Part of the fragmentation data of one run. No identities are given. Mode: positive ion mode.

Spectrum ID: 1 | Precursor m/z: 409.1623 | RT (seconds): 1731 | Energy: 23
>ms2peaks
    (89.9198 25)
    (104.9288 21)
    (282.9085 23)
    (409.1627 100)
$$$$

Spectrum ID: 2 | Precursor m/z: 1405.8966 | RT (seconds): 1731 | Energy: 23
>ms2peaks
    (162.8320 76)
    (195.0912 93)
    (214.2450 77)
    (264.2662 78)
    (371.4532 76)
    (453.9604 80)
    (509.1840 73)
    (605.5535 93)
    (673.0045 100)
    (706.4553 79)
    (753.0086 85)
    (754.8044 80)
    (764.1255 91)
    (938.7035 85)
$$$$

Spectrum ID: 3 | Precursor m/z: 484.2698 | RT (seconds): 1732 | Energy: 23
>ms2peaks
    (94.0301 88)
    (127.8721 100)
    (166.8853 74)
    (221.8101 73)
    (238.0836 85)
    (246.8362 82)
    (272.3156 92)
    (333.2509 94)
    (422.0186 90)
$$$$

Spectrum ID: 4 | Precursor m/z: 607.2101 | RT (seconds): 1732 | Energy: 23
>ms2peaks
    (70.9302 88)
    (108.9007 100)
    (111.9702 80)
    (137.0979 84)
    (251.0347 82)
    (416.4247 80)
    (491.8432 78)
$$$$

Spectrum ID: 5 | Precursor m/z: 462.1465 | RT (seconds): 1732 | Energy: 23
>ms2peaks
    (52.1158 80)
    (55.5820 100)
    (55.9734 82)
    (70.5720 80)
    (107.5413 90)
    (118.2502 73)
    (146.5327 71)
    (161.5325 74)
    (167.6899 84)
    (175.3827 88)
    (197.1867 98)
    (210.4099 81)
    (290.0033 82)
$$$$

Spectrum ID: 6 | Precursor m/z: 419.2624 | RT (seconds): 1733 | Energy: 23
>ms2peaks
    (78.8610 65)
    (103.6277 100)
    (104.2435 76)
    (129.2779 75)
    (142.5203 64)
    (176.2617 70)
    (176.3775 67)
    (264.0065 82)
$$$$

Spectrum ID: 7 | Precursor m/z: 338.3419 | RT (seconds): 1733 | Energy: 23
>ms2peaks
    (65.9947 25)
    (123.8729 36)
    (179.8436 26)
    (185.9487 31)
    (338.3421 100)
$$$$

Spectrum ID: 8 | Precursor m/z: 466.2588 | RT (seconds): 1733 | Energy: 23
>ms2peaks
    (59.9151 70)
    (84.0070 76)
    (160.9545 65)
    (202.0658 100)
    (290.2468 68)
    (310.3289 70)
$$$$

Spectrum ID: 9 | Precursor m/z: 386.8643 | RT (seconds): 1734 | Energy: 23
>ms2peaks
    (51.6264 92)
    (66.1472 81)
    (81.3394 97)
    (101.2768 100)
    (105.3856 81)
    (113.3093 81)
    (115.2087 83)
    (173.4140 83)
    (189.9534 80)
    (247.4796 100)
    (318.8745 99)
$$$$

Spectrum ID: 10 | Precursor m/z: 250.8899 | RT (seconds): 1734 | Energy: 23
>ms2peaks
    (80.9327 48)
    (135.0804 100)
    (214.0702 50)
$$$$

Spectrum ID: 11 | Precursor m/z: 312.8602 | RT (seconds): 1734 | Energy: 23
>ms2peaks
    (76.0368 17)
    (86.1208 16)
    (94.1040 15)
    (126.0386 15)
    (182.9023 100)
    (312.8606 39)
$$$$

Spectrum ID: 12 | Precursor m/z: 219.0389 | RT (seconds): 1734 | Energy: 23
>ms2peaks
    (71.8763 35)
    (85.9910 33)
    (144.1179 35)
    (219.0392 100)
$$$$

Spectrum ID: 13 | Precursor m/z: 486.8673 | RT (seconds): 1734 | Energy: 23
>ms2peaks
    (57.9524 70)
    (63.9273 81)
    (75.0838 94)
    (104.8576 100)
    (457.4781 80)
$$$$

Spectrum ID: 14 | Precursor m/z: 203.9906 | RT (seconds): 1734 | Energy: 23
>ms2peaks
    (88.9780 13)
    (167.8614 10)
    (203.9905 100)
$$$$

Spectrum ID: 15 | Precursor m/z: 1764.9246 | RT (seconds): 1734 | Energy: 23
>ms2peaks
    (179.8506 67)
    (184.6898 69)
    (226.6412 61)
    (244.1125 69)
    (244.3651 65)
    (594.0354 72)
    (1355.1644 83)
    (1583.3492 76)
    (1583.6212 100)
$$$$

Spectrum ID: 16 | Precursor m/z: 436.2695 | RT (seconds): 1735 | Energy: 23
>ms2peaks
    (50.0095 92)
    (63.0287 90)
    (77.9587 100)
    (96.8653 95)
    (207.9503 96)
    (211.7947 96)
    (244.2385 88)
$$$$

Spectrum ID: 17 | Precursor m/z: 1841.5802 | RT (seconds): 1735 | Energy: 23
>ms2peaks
    (231.4038 72)
    (272.5417 92)
    (277.6453 72)
    (305.0164 70)
    (509.7518 75)
    (572.5347 67)
    (686.2334 73)
    (755.4435 90)
    (1232.7493 90)
    (1244.6627 92)
    (1419.9696 100)
$$$$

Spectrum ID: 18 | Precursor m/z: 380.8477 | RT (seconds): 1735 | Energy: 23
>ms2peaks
    (107.0926 72)
    (312.8597 100)
    (330.8739 72)
$$$$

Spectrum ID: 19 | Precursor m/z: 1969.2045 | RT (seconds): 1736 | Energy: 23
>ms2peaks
    (177.0656 51)
    (189.3163 56)
    (202.0888 100)
    (367.4489 55)
    (572.1569 57)
    (1235.6636 55)
    (1879.3727 63)
$$$$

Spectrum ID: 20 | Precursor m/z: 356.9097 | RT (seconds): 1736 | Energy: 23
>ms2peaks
    (107.9269 62)
    (187.8395 56)
    (202.0657 100)
    (287.0064 97)
$$$$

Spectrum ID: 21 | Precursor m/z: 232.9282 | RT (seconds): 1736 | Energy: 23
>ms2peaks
    (88.9784 70)
    (98.8550 60)
    (159.8981 62)
    (202.0656 100)
    (212.0495 65)
$$$$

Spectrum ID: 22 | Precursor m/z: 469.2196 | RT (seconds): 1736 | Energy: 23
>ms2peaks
    (52.6650 38)
    (61.7649 32)
    (67.1306 35)
    (98.6692 35)
    (101.5669 36)
    (156.5338 36)
    (270.6248 35)
    (469.2211 100)
$$$$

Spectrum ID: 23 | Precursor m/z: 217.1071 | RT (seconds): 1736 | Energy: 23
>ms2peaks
    (115.0950 14)
    (202.9530 15)
    (217.1064 100)
$$$$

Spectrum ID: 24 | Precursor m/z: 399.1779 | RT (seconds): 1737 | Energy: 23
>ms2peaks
    (73.0125 2)
    (113.0781 2)
    (115.9256 3)
    (210.1290 2)
    (399.1776 100)
$$$$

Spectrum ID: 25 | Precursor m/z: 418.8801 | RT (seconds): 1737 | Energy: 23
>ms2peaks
    (157.1275 66)
    (235.0498 55)
    (271.0314 61)
    (288.9917 65)
    (350.8927 100)
$$$$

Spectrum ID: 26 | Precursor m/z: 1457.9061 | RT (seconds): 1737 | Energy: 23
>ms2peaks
    (419.7900 88)
    (421.9734 81)
    (445.5002 81)
    (445.7709 82)
    (554.1396 83)
    (566.7486 89)
    (612.5183 93)
    (921.4135 86)
    (1040.7511 100)
$$$$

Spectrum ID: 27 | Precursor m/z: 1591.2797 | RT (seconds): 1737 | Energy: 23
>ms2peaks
    (159.9272 78)
    (239.8922 100)
    (300.4191 78)
    (526.4631 75)
    (661.0773 83)
    (1044.8442 83)
    (1158.8146 78)
$$$$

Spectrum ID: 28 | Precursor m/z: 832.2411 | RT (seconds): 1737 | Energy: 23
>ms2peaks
    (149.0448 11)
    (159.0267 8)
    (221.0842 14)
    (239.0953 18)
    (281.0534 13)
    (299.0620 28)
    (355.0706 100)
    (359.0315 10)
    (415.0379 13)
    (429.0903 22)
    (766.1646 11)
$$$$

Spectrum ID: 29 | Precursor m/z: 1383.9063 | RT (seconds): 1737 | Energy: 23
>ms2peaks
    (157.1884 89)
    (484.3668 87)
    (715.0181 100)
    (861.5397 100)
$$$$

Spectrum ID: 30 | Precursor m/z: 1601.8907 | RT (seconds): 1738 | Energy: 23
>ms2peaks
    (174.2175 72)
    (202.0657 100)
    (207.4617 75)
    (283.2796 56)
    (355.4426 69)
    (751.8279 74)
    (909.0037 65)
$$$$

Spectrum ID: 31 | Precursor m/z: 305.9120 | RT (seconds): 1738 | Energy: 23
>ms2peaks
    (135.3784 96)
    (138.5197 89)
    (165.5114 91)
    (264.9409 100)
    (293.5701 97)
$$$$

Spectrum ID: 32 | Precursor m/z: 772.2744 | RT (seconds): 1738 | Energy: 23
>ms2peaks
    (80.9479 98)
    (84.9272 88)
    (103.9472 91)
    (125.9842 86)
    (136.0969 92)
    (347.9015 92)
    (365.9398 94)
    (580.3791 94)
    (638.4741 100)
$$$$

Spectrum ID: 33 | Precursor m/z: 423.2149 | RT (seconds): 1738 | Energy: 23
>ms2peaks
    (228.9409 14)
    (319.6856 13)
    (337.0242 12)
    (423.2137 100)
$$$$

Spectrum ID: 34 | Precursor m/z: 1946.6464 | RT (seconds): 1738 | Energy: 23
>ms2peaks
    (150.2824 83)
    (241.3400 100)
    (432.9337 91)
    (814.2393 90)
    (1257.9738 97)
$$$$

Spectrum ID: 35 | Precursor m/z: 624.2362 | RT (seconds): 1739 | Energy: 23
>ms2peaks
    (96.9373 77)
    (97.9368 74)
    (176.9006 77)
    (239.0954 100)
    (250.7513 75)
    (309.8206 78)
    (431.7520 83)
    (453.2650 80)
    (508.9038 95)
    (544.3960 94)
    (595.8525 100)
$$$$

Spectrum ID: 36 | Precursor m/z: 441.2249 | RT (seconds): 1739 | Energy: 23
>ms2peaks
    (84.8695 4)
    (89.0780 4)
    (92.9314 4)
    (154.0330 3)
    (212.9594 4)
    (441.2243 100)
$$$$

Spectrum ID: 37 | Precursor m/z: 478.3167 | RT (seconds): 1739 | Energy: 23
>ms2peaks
    (99.0636 85)
    (252.8647 93)
    (386.2487 100)
    (423.3463 89)
$$$$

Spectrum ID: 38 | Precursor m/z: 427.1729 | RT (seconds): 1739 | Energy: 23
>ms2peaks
    (66.8970 17)
    (75.0923 16)
    (93.9835 16)
    (162.0999 17)
    (166.8091 17)
    (167.8564 18)
    (241.9610 17)
    (306.8804 20)
    (427.1739 100)
$$$$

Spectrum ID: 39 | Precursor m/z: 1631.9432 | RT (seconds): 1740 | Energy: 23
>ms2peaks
    (175.4741 80)
    (182.6161 73)
    (360.0578 75)
    (433.1219 81)
    (476.8401 91)
    (482.0408 92)
    (492.6689 82)
    (497.8317 89)
    (505.3886 93)
    (517.6996 85)
    (561.9316 100)
    (935.4758 89)
$$$$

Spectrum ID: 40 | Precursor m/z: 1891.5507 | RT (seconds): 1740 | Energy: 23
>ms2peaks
    (171.2961 87)
    (174.8525 85)
    (190.8000 82)
    (190.8110 80)
    (198.9699 78)
    (232.1534 100)
    (234.5142 84)
    (268.4857 77)
    (621.8812 83)
    (652.6890 88)
$$$$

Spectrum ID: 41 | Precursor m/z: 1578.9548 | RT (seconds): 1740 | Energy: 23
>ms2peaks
    (157.9558 78)
    (177.4890 81)
    (207.1586 76)
    (268.0573 92)
    (387.3633 100)
    (546.3293 78)
    (667.8032 80)
    (747.4647 90)
$$$$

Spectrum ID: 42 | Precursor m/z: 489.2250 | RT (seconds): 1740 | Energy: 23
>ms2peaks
    (203.0853 32)
    (244.9196 8)
    (248.1125 7)
    (262.7964 6)
    (355.3491 7)
    (377.0031 6)
    (489.2247 100)
$$$$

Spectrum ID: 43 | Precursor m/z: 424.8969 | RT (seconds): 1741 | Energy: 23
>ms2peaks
    (76.0967 89)
    (93.0796 100)
    (205.9737 84)
    (339.0664 88)
$$$$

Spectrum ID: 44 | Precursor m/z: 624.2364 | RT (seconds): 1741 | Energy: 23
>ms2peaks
    (79.9672 97)
    (118.9520 92)
    (227.2032 100)
    (426.8450 97)
$$$$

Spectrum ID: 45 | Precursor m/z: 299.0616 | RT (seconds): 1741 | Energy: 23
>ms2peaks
    (66.6684 70)
    (68.0280 61)
    (71.1265 63)
    (73.5772 69)
    (99.6223 65)
    (199.3966 59)
    (299.0621 100)
$$$$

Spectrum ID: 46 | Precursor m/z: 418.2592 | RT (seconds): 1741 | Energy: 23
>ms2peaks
    (120.8422 96)
    (122.0002 87)
    (203.8443 85)
    (297.8466 89)
    (366.4507 100)
$$$$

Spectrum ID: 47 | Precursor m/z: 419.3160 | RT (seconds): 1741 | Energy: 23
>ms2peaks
    (98.9826 76)
    (257.7526 87)
    (276.9506 100)
    (290.7235 91)
    (317.6542 75)
    (325.2182 98)
$$$$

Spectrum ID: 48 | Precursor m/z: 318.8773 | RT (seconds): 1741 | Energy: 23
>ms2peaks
    (53.4380 77)
    (54.4295 80)
    (61.8406 84)
    (71.2360 100)
    (80.9664 86)
    (84.1292 75)
    (105.4119 92)
    (106.3476 96)
    (142.4560 82)
    (165.0278 79)
    (184.6854 72)
    (188.4800 81)
$$$$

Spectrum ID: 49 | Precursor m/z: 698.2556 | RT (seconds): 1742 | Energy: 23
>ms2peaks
    (73.8840 42)
    (89.0295 55)
    (107.9670 49)
    (221.0844 64)
    (239.0949 84)
    (288.2495 47)
    (295.1027 100)
    (369.1219 63)
    (433.4814 44)
    (517.5299 38)
    (583.6986 42)
    (641.5602 52)
$$$$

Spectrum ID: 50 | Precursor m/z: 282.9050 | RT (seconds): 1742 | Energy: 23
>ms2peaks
    (59.0677 68)
    (109.0786 72)
    (130.0470 67)
    (202.0656 100)
$$$$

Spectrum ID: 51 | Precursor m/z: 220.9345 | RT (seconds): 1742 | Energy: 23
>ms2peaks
    (49.9165 19)
    (81.0225 17)
    (90.9734 20)
    (90.9765 100)
    (165.0550 15)
    (202.0890 34)
$$$$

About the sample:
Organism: Homo sapiens
Mass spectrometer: Thermo Orbitrap Exploris 240
Run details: material: cultured fibroblast cells; strain: HFF-hTERT fibroblasts; time: 24 hours post infection; treatment: HCMV infection (TB40/E-GFP); sample source: Primary human fibroblast cells (HFF); chromatography: Reversed phase; Phenomenex Kinetex C18 (100 x 2.1mm,2.6um)
Data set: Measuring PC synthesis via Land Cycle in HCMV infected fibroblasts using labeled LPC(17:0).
